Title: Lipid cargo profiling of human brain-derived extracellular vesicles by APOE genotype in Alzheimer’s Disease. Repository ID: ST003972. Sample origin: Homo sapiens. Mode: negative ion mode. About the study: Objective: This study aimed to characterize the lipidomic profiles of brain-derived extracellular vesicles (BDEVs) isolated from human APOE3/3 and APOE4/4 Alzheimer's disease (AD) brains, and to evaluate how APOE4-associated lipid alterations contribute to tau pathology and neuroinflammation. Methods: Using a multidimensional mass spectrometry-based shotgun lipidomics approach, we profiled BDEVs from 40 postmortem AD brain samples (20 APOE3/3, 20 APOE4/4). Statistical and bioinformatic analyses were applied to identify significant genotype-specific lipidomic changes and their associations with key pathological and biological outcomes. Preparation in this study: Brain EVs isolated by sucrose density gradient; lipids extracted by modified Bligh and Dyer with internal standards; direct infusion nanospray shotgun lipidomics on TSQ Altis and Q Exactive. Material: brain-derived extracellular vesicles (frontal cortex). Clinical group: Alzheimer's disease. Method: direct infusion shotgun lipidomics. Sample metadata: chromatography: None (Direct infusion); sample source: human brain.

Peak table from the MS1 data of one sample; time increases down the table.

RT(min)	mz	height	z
1.60	752.502	4.4e4	-
1.60	614.530	4.3e4	-
1.60	878.671	3.9e4	-
1.60	652.384	3.7e4	-
1.60	609.360	3.7e4	-
1.60	916.523	3.5e4	-
1.60	823.567	3.5e4	-
1.60	654.364	3.3e4	-
1.60	564.295	2.8e4	-
1.65	793.560	3.8e4	-
1.65	557.322	3.3e4	-
1.66	844.609	8.3e4	-
1.66	656.513	7.4e4	-
1.66	797.568	6.4e4	-
1.66	795.599	5.6e4	-
1.66	703.522	5.2e4	-
1.66	694.477	5.1e4	-
1.66	743.489	4.3e4	-
1.68	814.599	4.5e4	-
1.68	830.520	4.1e4	-
1.68	620.358	4.0e4	-
1.68	868.537	4.0e4	-
1.68	558.316	3.4e4	-
1.69	565.335	7.8e4	-
1.69	580.273	4.6e4	-
1.69	965.564	4.0e4	-
1.69	817.506	3.7e4	-
1.69	648.354	3.7e4	-
1.69	823.567	3.5e4	-
1.70	729.228	9.4e4	-
1.70	900.527	6.1e4	-
1.70	832.517	5.6e4	-
1.70	608.322	5.1e4	-
1.70	826.942	4.8e4	-
1.70	939.839	4.6e4	-
1.70	678.364	4.6e4	-
1.70	851.530	4.4e4	-
1.70	781.539	4.4e4	-
1.70	851.641	4.3e4	-
1.70	863.615	4.1e4	-
1.70	799.535	3.9e4	-
1.70	860.537	3.9e4	-
1.70	798.567	3.8e4	-
1.70	678.437	3.6e4	-
1.70	637.357	3.6e4	-
1.71	835.571	9.5e4	-
1.71	711.480	8.9e4	-
1.71	745.505	8.5e4	-
1.71	870.517	6.2e4	-
1.71	850.650	5.5e4	-
1.71	736.990	5.0e4	-
1.71	893.540	4.8e4	-
1.71	588.332	4.4e4	-
1.71	902.549	4.3e4	-
1.71	694.396	4.1e4	-
1.71	949.569	4.0e4	-
1.71	552.960	3.9e4	-
1.71	688.268	3.6e4	-
1.71	886.512	3.4e4	-
1.71	830.595	3.1e4	-
1.72	669.298	8.0e4	-
1.72	594.381	7.2e4	-
1.72	574.146	4.5e4	-
1.72	676.385	4.1e4	-
1.72	580.364	3.9e4	-
1.72	692.416	3.9e4	-
1.72	677.493	3.1e4	-
1.73	875.614	3.4e4	-
1.74	728.525	3.4e4	-
1.74	804.542	6.7e4	-
1.74	739.443	5.3e4	-
1.74	736.407	4.9e4	-
1.74	622.374	4.9e4	-
1.75	601.324	7.9e4	-
1.75	826.492	6.4e4	1
1.75	714.502	6.0e4	-
1.75	652.384	5.2e4	-
1.75	664.385	4.5e4	-
1.75	854.505	3.8e4	-
1.75	727.494	3.6e4	-
1.75	866.661	3.4e4	-
1.76	558.334	9.5e4	-
1.76	627.562	4.7e4	-
1.76	958.924	3.7e4	-
1.77	643.556	5.4e4	-
1.77	922.659	5.1e4	-
1.77	765.528	5.1e4	-
1.77	872.531	4.2e4	-
1.78	918.667	9.2e4	1
1.78	808.529	8.4e4	-
1.78	819.521	6.1e4	-
1.78	973.841	4.6e4	-
1.78	880.610	4.0e4	-
1.78	870.625	3.8e4	-
1.78	654.950	3.6e4	-
1.78	898.547	3.1e4	-
1.79	850.525	7.6e4	-
1.79	882.515	7.6e4	-
1.79	974.834	7.1e4	-
1.79	744.521	6.5e4	-
1.79	675.943	6.0e4	-
1.79	583.288	5.3e4	-
1.79	733.260	5.2e4	-
1.79	674.369	4.8e4	-
1.79	744.484	4.6e4	-
1.79	845.613	4.5e4	-
1.79	589.499	4.5e4	-
1.79	916.523	4.1e4	-
1.79	914.542	3.7e4	-
1.79	797.535	3.4e4	-
1.79	760.951	3.1e4	-
1.79	584.953	3.0e4	-
1.80	866.522	5.0e4	-
1.80	742.499	4.7e4	-
1.81	619.919	7.3e4	-
1.81	865.579	6.1e4	-
1.81	772.523	5.2e4	-
1.81	648.354	3.8e4	-
1.81	723.481	8.1e4	-
1.81	901.548	8.0e4	-
1.81	736.507	7.8e4	-
1.81	797.568	7.7e4	-
1.81	936.941	7.7e4	-
1.81	900.627	7.5e4	-
1.81	859.536	7.3e4	-
1.81	861.664	7.0e4	-
1.81	784.515	7.0e4	-
1.81	674.486	7.0e4	-
1.81	756.520	6.7e4	-
1.81	875.679	6.5e4	-
1.81	914.587	5.4e4	-
1.81	914.507	4.8e4	-
1.81	858.627	4.7e4	-
1.81	625.947	4.0e4	-
1.82	845.569	9.3e4	-
1.82	763.571	9.1e4	-
1.82	823.534	8.7e4	-
1.82	685.611	8.6e4	-
1.82	585.436	8.1e4	-
1.82	873.681	7.9e4	-
1.82	932.526	7.6e4	-
1.82	851.566	7.6e4	-
1.82	842.629	7.3e4	-
1.82	821.633	7.2e4	-
1.82	681.505	6.4e4	-
1.82	752.502	6.0e4	-
1.82	992.926	5.9e4	-
1.82	838.597	5.9e4	-
1.82	717.529	5.8e4	-
1.82	773.555	5.8e4	-
1.82	755.544	5.7e4	-
1.82	930.637	5.6e4	-
1.82	653.387	5.5e4	-
1.82	715.005	5.4e4	-
1.82	832.646	5.2e4	-
1.82	875.615	5.1e4	-
1.82	603.478	5.0e4	-
1.82	652.385	4.6e4	-
1.82	856.501	4.5e4	-
1.82	624.353	4.3e4	-
1.82	830.556	3.6e4	-
1.86	743.545	7.5e4	-
1.87	825.310	8.8e4	-
1.87	780.535	8.8e4	-
1.87	760.553	8.4e4	-
1.87	782.536	8.2e4	-
1.87	934.541	6.8e4	-
1.87	911.568	6.7e4	-
1.87	799.535	6.5e4	-
1.87	745.560	6.3e4	-
1.87	814.598	5.9e4	-
1.87	828.540	5.3e4	-
1.87	668.577	5.3e4	-
1.87	817.506	4.7e4	-
1.87	564.296	3.6e4	-
1.88	853.581	8.3e4	-
1.88	804.519	7.3e4	1
1.88	814.526	7.1e4	-
1.88	892.933	7.0e4	-
1.88	695.416	7.0e4	-
1.88	870.950	6.9e4	-
1.88	828.579	6.9e4	-
1.88	860.944	6.9e4	-
1.88	634.338	6.2e4	-
1.88	670.593	5.8e4	-
1.88	657.581	5.6e4	-
1.88	776.439	5.4e4	-
1.88	608.287	5.3e4	-
1.88	830.520	5.3e4	-
1.88	826.942	5.1e4	-
1.88	659.522	4.8e4	-
1.88	721.505	4.4e4	-
1.88	627.533	7.3e4	-
1.88	843.598	7.0e4	-
1.88	736.489	6.7e4	-
1.88	803.529	6.6e4	-
1.88	626.530	6.1e4	-
1.88	696.375	5.2e4	-
1.88	622.374	4.3e4	-
1.88	560.300	3.8e4	-
1.88	638.370	3.6e4	-
1.88	744.484	3.6e4	-
1.89	780.571	9.4e4	-
1.89	714.303	8.7e4	-
1.89	844.536	8.0e4	1
1.89	658.241	7.9e4	-
1.89	874.611	7.8e4	-
1.89	902.607	7.7e4	-
1.89	650.369	7.3e4	-
1.89	827.523	6.9e4	-
1.89	769.505	6.9e4	-
1.89	827.565	6.6e4	-
1.89	748.503	6.5e4	-
1.89	848.655	6.5e4	-
1.89	851.640	6.4e4	-
1.89	778.540	5.9e4	-
1.89	751.530	5.7e4	-
1.89	741.507	5.5e4	-
1.89	976.933	5.4e4	-
1.89	602.178	5.1e4	-
1.89	661.549	5.0e4	-
1.89	765.529	4.9e4	-
1.89	960.939	4.8e4	-
1.89	902.548	4.8e4	-
1.89	863.614	4.5e4	-
1.89	694.395	4.3e4	-
1.89	736.407	4.1e4	-
1.89	949.569	4.1e4	-
1.89	760.950	3.9e4	-
1.90	970.943	9.4e4	-
1.90	872.844	7.7e4	-
1.90	796.518	7.5e4	-
1.90	921.853	7.0e4	-
1.90	594.343	6.9e4	-
1.90	742.335	6.0e4	-
1.90	654.950	5.7e4	-
1.90	819.494	5.7e4	-
1.90	872.532	5.0e4	-
1.90	783.469	4.7e4	-
1.90	746.514	4.7e4	-
1.90	573.332	4.3e4	-
1.90	854.557	4.2e4	-
1.90	674.369	4.0e4	-
1.90	845.613	3.6e4	-
1.90	617.949	3.5e4	-
1.91	918.670	9.3e4	1
1.91	813.587	7.5e4	-
1.91	875.931	7.1e4	-
1.91	818.551	6.7e4	-
1.91	681.580	6.0e4	-
1.91	620.358	4.5e4	-
1.91	860.676	4.3e4	-
1.91	819.539	4.3e4	-
1.91	860.596	3.5e4	-
1.92	619.418	8.7e4	-
1.92	949.532	5.1e4	-
1.92	781.523	4.2e4	-
1.92	603.478	4.1e4	-
1.93	654.364	5.2e4	-
1.93	614.530	4.1e4	-
1.93	793.559	3.4e4	-
1.95	794.569	6.3e4	-
1.95	838.395	3.8e4	-
1.95	914.542	3.6e4	-
1.95	604.574	3.5e4	-
1.95	602.577	2.9e4	-
1.95	618.551	2.8e4	-
1.95	638.369	2.6e4	-
1.95	664.385	2.2e4	-
1.98	590.953	3.1e4	-
1.98	669.760	2.8e4	-
1.99	560.456	3.2e4	-
1.99	667.763	3.0e4	-
1.99	556.598	2.5e4	-
1.99	607.807	2.1e4	-
2.01	850.668	2.3e4	-
2.03	927.510	2.3e4	-
2.03	660.451	2.1e4	-
2.06	743.489	4.8e4	-
2.06	960.939	4.7e4	-
2.06	733.261	4.1e4	-
2.06	975.925	3.7e4	-
2.06	975.786	3.1e4	-
2.07	933.538	8.6e4	1
2.07	798.532	8.2e4	-
2.07	874.610	7.8e4	-
2.07	932.525	7.3e4	-
2.07	714.502	6.8e4	-
2.07	859.536	6.2e4	-
2.07	850.526	5.8e4	-
2.07	759.943	5.8e4	-
2.07	942.930	5.8e4	-
2.07	742.335	4.9e4	-
2.07	634.338	4.9e4	-
2.07	594.343	4.7e4	-
2.07	954.931	4.4e4	-
2.07	881.522	4.3e4	-
2.07	648.354	4.3e4	-
2.07	694.476	4.2e4	-
2.07	793.560	4.1e4	-
2.07	838.525	4.1e4	-
2.07	746.513	4.1e4	-
2.07	783.539	4.0e4	-
2.07	896.495	3.9e4	-
2.07	805.524	3.3e4	-
2.07	566.955	2.9e4	-
2.08	809.518	7.6e4	-
2.08	918.671	7.5e4	-
2.08	737.998	7.0e4	-
2.08	849.663	6.8e4	-
2.08	901.548	6.2e4	-
2.08	776.439	5.7e4	-
2.08	900.528	4.9e4	-
2.08	836.621	4.7e4	-
2.08	778.540	4.5e4	-
2.08	739.443	4.2e4	-
2.08	631.509	4.1e4	-
2.08	781.524	3.8e4	-
2.08	845.538	3.6e4	-
2.08	580.364	3.4e4	-
2.08	638.369	3.4e4	-
2.08	567.438	7.8e4	-
2.08	626.530	7.1e4	-
2.08	723.499	6.7e4	-
2.08	559.143	6.5e4	-
2.08	812.510	6.2e4	-
2.08	630.208	5.8e4	-
2.08	876.939	5.7e4	-
2.08	865.505	5.7e4	-
2.08	922.659	5.5e4	-
2.08	722.515	5.3e4	-
2.08	861.664	4.8e4	-
2.08	751.530	4.7e4	-
2.08	736.407	4.4e4	-
2.08	935.672	4.3e4	-
2.08	729.546	4.2e4	-
2.08	627.561	4.0e4	-
2.08	676.385	3.9e4	-
2.08	968.947	3.8e4	-
2.08	868.953	3.8e4	-
2.08	653.387	3.5e4	-
2.08	898.547	3.2e4	-
2.09	808.529	5.0e4	-
2.11	723.983	7.2e4	-
2.11	908.927	5.1e4	-
2.12	713.998	8.7e4	-
2.12	898.511	6.5e4	-
2.12	736.508	6.4e4	-
2.12	619.919	6.3e4	-
2.12	575.949	5.2e4	-
2.12	760.950	4.6e4	-
2.12	697.612	3.6e4	-
2.13	926.936	7.7e4	-
2.13	775.938	7.0e4	-
2.13	772.522	6.3e4	-
2.13	711.481	6.2e4	2
2.13	554.956	5.9e4	-
2.13	826.491	5.6e4	-
2.13	736.489	5.6e4	2
2.13	821.537	5.4e4	-
2.13	589.499	5.2e4	-
2.13	808.934	4.8e4	-
2.13	820.935	4.8e4	-
2.13	667.946	4.7e4	-
2.13	809.939	4.6e4	-
2.13	574.146	4.4e4	-
2.13	819.538	4.3e4	-
2.13	620.359	4.2e4	-
2.13	773.555	3.6e4	-
2.13	696.375	3.6e4	-
2.14	727.494	3.2e4	-
2.16	936.845	2.5e4	-
2.18	602.577	2.6e4	-
2.18	694.396	2.2e4	-
2.18	805.524	2.0e4	-
2.19	657.581	3.0e4	-
2.19	890.935	2.4e4	-
2.19	659.522	2.2e4	-
2.19	751.530	2.1e4	-
2.19	867.523	2.0e4	-
2.20	620.549	2.9e4	-
2.24	574.959	3.3e4	-
2.26	710.624	6.3e4	-
2.27	583.289	4.8e4	-
2.28	759.943	9.2e4	-
2.28	588.496	8.8e4	1
2.28	563.337	8.3e4	-
2.28	763.555	8.3e4	-
2.28	723.481	8.3e4	2
2.28	913.585	8.1e4	1
2.28	798.533	8.0e4	-
2.28	859.665	8.0e4	-
2.28	658.241	8.0e4	-
2.28	745.505	7.9e4	1
2.28	818.534	7.9e4	1
2.28	592.364	7.8e4	-
2.28	714.304	7.8e4	-
2.28	737.999	7.7e4	2
2.28	585.437	7.6e4	-
2.28	818.491	7.5e4	-
